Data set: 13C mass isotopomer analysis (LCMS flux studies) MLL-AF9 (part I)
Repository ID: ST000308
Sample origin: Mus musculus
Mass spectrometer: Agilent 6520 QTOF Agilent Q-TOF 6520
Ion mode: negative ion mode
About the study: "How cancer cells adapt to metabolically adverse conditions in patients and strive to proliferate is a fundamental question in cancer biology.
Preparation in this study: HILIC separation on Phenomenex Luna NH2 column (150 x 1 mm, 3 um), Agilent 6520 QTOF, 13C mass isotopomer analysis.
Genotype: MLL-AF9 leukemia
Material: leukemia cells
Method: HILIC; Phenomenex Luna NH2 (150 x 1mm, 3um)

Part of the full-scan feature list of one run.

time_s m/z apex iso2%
73 713.185 1.7e3 -
74 313.907 1.5e3 -
75 730.561 1.5e3 -
76 816.608 1.5e3 -
77 331.097 1.7e3 -
77 347.092 1.4e3 -
80 401.043 1.3e3 -
81 703.533 2.0e3 -
82 445.226 1.4e3 -
83 671.617 1.7e3 -
83 271.153 1.4e3 -
84 629.492 2.4e3 -
84 515.281 2.1e3 -
84 654.551 1.3e3 -
85 657.526 4.3e3 -
85 663.535 1.9e3 -
85 690.621 1.5e3 -
86 633.501 5.4e3 23
86 289.061 2.4e3 -
86 652.542 2.2e3 -
86 753.554 1.6e3 -
86 672.616 1.5e3 -
86 689.614 1.4e3 -
87 603.478 4.3e3 -
87 658.567 2.8e3 -
88 465.152 4.5e3 -
88 729.556 2.4e3 -
88 754.563 1.5e3 -
88 504.098 1.3e3 -
89 662.542 4.3e3 -
89 271.099 2.9e3 -
89 688.613 2.3e3 -
89 389.307 2.0e3 -
89 678.545 1.7e3 -
89 392.290 1.3e3 -
89 692.631 1.3e3 69
90 285.098 2.8e3 -
90 769.560 1.3e3 -
91 407.255 6.1e3 -
91 421.142 5.5e3 -
